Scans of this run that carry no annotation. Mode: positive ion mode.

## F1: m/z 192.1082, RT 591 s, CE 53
57.0523   39
70.0555   91
98.0778   999
101.0694   367
110.0352   38
111.0651   63
114.0728   138
127.0761   299
130.0677   351
145.0997   789
151.0615   288
156.0745   122
174.0855   347
192.1091   74

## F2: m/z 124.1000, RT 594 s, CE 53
59.0680   307
61.0646   60
74.0014   16
77.0913   999
81.0530   20
92.0017   23
95.0493   18
96.0524   62
124.0999   26

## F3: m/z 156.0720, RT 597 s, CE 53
58.0653   40
60.0569   999
63.0176   928
77.0274   69
78.0671   43
81.0449   38
89.0420   21
91.0398   76
98.0779   42
107.0654   180
109.0635   554
127.0762   67
138.0487   317
156.0723   95

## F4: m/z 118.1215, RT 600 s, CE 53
58.0655   999
59.0733   465

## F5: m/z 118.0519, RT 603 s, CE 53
58.0655   999
59.0733   445
72.0809   12

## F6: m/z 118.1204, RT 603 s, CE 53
58.0655   999
59.0733   416
72.0809   16

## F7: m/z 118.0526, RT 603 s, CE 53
58.0655   999
59.0733   411
72.0809   15

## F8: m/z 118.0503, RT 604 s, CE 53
58.0655   999
59.0733   418
72.0809   13

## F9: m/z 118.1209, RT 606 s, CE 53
55.0546   18
58.0655   999
59.0733   453
72.0809   72

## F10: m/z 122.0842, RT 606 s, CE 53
58.9954   25
75.0757   999
76.0216   16
105.0701   16
122.0845   178

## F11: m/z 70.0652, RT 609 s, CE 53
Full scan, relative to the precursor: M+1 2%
68.0496   18
70.0653   999

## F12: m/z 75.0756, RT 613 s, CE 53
57.9159   7
73.0600   23
75.0757   999

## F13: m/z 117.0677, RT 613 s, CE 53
70.0653   285
71.0686   999

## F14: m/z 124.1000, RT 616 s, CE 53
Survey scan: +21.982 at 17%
59.0680   289
61.0647   55
75.0757   116
77.0913   999
80.0492   20
81.0528   15
124.1004   19

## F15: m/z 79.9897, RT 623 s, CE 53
51.8577   895
61.8311   999

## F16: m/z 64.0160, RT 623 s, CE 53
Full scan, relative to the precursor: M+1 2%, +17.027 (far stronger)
55.7968   244
64.0184   999

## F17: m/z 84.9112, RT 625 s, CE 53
84.9113   999

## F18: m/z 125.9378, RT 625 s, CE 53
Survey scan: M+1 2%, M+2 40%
84.9114   999

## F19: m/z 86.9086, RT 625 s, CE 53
86.9088   999
87.0441   7

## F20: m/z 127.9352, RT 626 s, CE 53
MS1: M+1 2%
86.9088   999
87.0442   44

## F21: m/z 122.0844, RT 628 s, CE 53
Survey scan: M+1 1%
75.0757   999
105.0701   26
122.0845   173

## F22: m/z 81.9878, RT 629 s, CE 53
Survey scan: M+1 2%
55.0375   999
60.9150   574
76.9400   545

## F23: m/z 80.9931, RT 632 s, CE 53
53.0389   46
53.9979   399
54.0342   999
62.0850   14
67.0291   17
67.9197   17
67.9822   14

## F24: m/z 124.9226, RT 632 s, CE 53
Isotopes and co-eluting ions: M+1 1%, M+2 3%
84.0812   805
107.0606   999

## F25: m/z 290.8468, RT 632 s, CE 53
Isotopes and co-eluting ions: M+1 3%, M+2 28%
72.0809   11
91.9999   21
92.0058   22
102.9594   10
118.1612   12
122.9246   999
206.8860   293

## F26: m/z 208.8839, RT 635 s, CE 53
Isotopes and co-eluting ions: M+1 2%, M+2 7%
70.0655   43
84.0447   38
92.0033   58
95.0496   32
99.0824   26
103.0546   47
104.0576   33
120.0809   147
121.0847   100
122.0881   78
122.9245   512
124.9227   999
168.0918   39
181.0974   38

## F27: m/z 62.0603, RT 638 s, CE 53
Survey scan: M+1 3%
62.0603   999

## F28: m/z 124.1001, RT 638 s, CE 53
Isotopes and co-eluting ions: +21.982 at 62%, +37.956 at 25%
59.0680   460
60.0570   23
61.0647   76
75.0759   19
77.0913   999
83.0494   29
83.0609   16
92.0021   49
124.1003   17

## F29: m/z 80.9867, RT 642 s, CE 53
53.0394   18
53.9978   361
54.0342   999
59.0209   16
68.9923   20
76.8859   20

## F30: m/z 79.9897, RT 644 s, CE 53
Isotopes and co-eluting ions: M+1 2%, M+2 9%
66.3465   999

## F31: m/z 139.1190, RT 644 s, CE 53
60.0569   16
61.0647   25
74.0867   105
92.0019   17
92.1103   999
93.0451   19
121.0400   20
139.1195   20

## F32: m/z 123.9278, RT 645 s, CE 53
57.9676   15
59.0680   318
61.0646   40
77.0913   999

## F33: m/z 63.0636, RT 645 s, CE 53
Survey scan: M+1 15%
53.9884   65
63.0637   999

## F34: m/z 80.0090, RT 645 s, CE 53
53.8202   999
61.8100   895

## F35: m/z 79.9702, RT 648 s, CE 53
54.1941   780
58.7020   999
69.4938   899
70.1772   729
72.1206   787

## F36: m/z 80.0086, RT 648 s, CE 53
53.9722   904
58.3613   999
59.4285   862
75.2015   983

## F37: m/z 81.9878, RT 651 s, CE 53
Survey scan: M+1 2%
54.0341   517
55.0376   999
56.5952   575
59.7344   449
61.3008   703
61.8306   560

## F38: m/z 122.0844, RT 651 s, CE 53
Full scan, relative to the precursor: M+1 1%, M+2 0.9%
75.0757   999
105.0700   48
122.0845   171

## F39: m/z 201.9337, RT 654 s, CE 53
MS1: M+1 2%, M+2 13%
60.0859   60
144.0818   143
172.0705   75
201.9339   999

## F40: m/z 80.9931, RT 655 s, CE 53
53.0389   35
53.9979   420
54.0342   999
57.0213   15

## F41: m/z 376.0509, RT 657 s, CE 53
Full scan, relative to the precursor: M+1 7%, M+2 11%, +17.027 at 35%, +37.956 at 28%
72.0808   15
108.0115   117
126.0221   999
251.0367   323

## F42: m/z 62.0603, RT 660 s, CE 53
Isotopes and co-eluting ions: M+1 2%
54.3636   13
56.3652   14
62.0604   999

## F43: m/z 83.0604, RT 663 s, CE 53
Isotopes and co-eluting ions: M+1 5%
74.1402   337
83.0603   999

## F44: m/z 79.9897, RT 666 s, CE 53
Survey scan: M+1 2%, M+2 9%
51.0215   873
52.0186   871
56.6754   794
60.5336   839
62.0109   744
64.5365   999
66.9302   881

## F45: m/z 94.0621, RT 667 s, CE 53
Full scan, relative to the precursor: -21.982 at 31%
51.1983   246
52.0187   363
52.2087   232
56.1507   219
57.8561   229
68.5876   258
68.6253   244
85.6005   285
86.2199   260
92.0013   308
94.0626   999

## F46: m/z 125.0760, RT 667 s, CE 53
60.0569   941
78.0673   999
84.0445   16
89.0553   41
107.0657   253
125.0774   57

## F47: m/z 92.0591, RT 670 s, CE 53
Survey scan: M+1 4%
52.0185   999
79.0955   383
92.0593   490

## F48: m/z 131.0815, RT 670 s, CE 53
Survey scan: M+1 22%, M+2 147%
90.0551   999

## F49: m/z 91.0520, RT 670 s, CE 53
50.0155   147
62.9317   89
71.0689   115
73.0842   999

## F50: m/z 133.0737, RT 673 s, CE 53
86.0966   12
87.0553   29
87.0998   57
88.0588   45
88.0826   13
90.0551   593
91.0583   999
92.0591   23
115.0702   34
116.0537   20

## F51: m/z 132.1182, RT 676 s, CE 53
72.0557   11
86.0964   16
87.0554   47
87.0792   12
90.0551   999
114.0663   30
115.0501   15

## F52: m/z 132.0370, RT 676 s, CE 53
86.0965   16
87.0554   49
87.0792   11
90.0550   999
114.0663   31
115.0503   16

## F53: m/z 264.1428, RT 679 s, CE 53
87.0554   17
90.0551   464
91.0583   194
98.9843   59
132.0769   999
133.0810   696
247.0569   15

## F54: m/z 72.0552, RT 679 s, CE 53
50.1454   71
50.1933   89
55.0546   999
56.0499   213
57.0576   976
57.5054   82
70.0655   146

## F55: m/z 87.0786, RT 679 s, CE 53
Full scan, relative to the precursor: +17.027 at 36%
56.8769   999
63.9507   979

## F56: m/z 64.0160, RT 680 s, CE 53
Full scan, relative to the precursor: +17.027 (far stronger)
50.6260   474
56.4833   493
61.9290   641
64.0184   999

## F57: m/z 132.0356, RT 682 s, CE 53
86.0965   36
87.0554   43
87.0792   11
90.0551   999
114.0663   24
115.0505   18

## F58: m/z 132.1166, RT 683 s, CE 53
86.0965   34
87.0554   48
87.0791   11
90.0551   999
114.0663   31
115.0503   17

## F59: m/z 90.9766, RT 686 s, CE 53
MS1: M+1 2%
50.0155   132
71.0686   121
73.0843   999

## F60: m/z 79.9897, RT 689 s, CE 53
53.0024   859
65.3004   803
70.9837   846
75.6888   979
77.7978   999

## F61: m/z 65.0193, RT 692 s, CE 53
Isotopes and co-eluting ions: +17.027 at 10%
58.8905   820
61.1456   999
63.1040   830

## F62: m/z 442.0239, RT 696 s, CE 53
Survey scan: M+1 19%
62.9820   87
117.9875   31
120.0033   21
159.9959   27
173.0297   30
195.9958   42
205.9855   43
213.0223   32
214.0068   31
245.9790   19
253.0176   35
374.0370   999
396.0191   47
442.0253   119

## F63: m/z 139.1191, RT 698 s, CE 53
74.0866   139
92.0016   135
92.1104   999
122.0605   35

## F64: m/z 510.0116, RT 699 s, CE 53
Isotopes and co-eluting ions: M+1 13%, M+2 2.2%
62.9821   123
117.9875   61
159.9961   49
195.9956   67
205.9857   66
213.0228   72
214.0069   43
253.0168   77
340.0494   62
374.0371   999
396.0186   39
442.0242   117
464.0067   389
510.0108   117

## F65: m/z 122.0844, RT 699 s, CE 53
75.0757   999
79.0542   28
80.9477   13
95.0494   18
96.0443   11
103.0545   11
105.0366   12
105.0699   103
114.9658   14
122.0846   213

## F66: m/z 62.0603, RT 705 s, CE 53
51.1360   53
54.6919   53
54.9706   52
56.8910   57
62.0604   999

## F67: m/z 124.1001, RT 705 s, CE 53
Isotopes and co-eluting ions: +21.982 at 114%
59.0680   324
77.0913   999
83.0601   45
92.0017   110

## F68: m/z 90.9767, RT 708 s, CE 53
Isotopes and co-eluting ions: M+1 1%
62.5943   190
73.0841   999
79.7658   223
81.9519   212
83.6838   172

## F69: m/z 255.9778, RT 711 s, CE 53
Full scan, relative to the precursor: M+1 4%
75.9312   10
120.0034   999
140.0241   10
187.9900   18
227.0302   11

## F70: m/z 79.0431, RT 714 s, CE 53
52.0186   999
56.0459   43
58.0319   41
65.6013   44
71.6797   44
79.0426   196

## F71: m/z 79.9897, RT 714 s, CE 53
50.2914   526
53.0218   999
53.1312   575
56.5601   577
61.7408   502
63.2072   533
68.3951   615
73.9161   556
73.9910   686
74.6416   652

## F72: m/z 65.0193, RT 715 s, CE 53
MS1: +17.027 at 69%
52.4731   830
55.1906   999
62.6397   887

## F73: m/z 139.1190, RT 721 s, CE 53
74.0867   119
77.0274   35
81.0334   28
92.0465   48
92.1103   999
94.9517   29
121.0396   63
122.0600   37
122.0689   38
139.1227   32

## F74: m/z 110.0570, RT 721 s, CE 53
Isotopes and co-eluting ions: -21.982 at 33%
63.0484   999
64.9970   18
69.0449   36
92.0162   21
92.0465   157

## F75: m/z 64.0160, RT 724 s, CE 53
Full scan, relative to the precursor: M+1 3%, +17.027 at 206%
51.0821   310
58.6403   326
64.0184   999

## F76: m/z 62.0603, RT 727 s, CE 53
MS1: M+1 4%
50.2079   31
51.0669   31
62.0603   999

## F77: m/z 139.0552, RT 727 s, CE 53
66.8858   31
74.0870   110
77.0276   301
81.0339   34
92.0467   183
92.1103   999
94.0655   35
122.0604   35

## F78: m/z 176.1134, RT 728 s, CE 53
57.0522   33
74.0237   76
89.0428   38
92.0041   69
98.0780   72
101.0695   102
111.0811   418
118.0654   44
129.1047   999
140.1105   40

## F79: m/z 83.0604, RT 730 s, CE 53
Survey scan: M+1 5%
62.5880   197
83.0603   999

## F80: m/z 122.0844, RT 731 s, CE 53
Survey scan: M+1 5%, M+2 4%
51.0818   33
59.0680   339
77.0913   999
83.0488   49
83.0602   49

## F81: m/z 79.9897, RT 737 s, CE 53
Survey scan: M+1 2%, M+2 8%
53.0220   999
59.6356   688

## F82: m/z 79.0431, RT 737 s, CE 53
52.0186   999
63.2250   43
68.8881   44
79.0419   47

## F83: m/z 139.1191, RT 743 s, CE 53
73.9904   37
74.0867   66
92.0024   41
92.1103   999

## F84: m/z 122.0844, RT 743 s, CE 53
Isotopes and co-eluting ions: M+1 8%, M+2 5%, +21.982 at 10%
58.9953   13
75.0757   999
79.0542   28
80.9478   12
95.0493   36
103.0544   36
105.0451   16
105.0700   320
122.0846   161

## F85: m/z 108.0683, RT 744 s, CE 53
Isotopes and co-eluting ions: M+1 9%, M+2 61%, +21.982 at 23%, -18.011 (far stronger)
61.4473   282
62.9998   999
93.2211   344

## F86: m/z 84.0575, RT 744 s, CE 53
56.0498   999
84.0557   322

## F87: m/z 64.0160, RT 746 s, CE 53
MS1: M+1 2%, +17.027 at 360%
53.2250   367
61.3806   381
64.0184   999

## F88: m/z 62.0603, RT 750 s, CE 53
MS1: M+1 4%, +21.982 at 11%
57.6837   47
59.1419   51
62.0603   999

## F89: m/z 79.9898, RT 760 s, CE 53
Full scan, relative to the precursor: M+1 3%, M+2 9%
50.8730   859
58.4118   954
67.4494   999

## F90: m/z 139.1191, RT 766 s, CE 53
54.9082   50
74.0868   103
92.1103   999
121.0398   105

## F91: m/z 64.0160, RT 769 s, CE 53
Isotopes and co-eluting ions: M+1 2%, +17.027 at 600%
64.0184   999

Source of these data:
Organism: Mus musculus
Acquired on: Thermo Q Exactive Orbitrap
Study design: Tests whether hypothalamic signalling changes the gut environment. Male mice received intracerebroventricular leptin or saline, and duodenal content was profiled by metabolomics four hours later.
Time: 4 h after injection
Material: duodenum intestinal content
Treatment: vehicle (saline)
Sample: chromatography: HILIC; Merck SeQuant ZIC-HILIC (150 x 2.1 mm, 5 µm); treatment group: Vehicle
Title: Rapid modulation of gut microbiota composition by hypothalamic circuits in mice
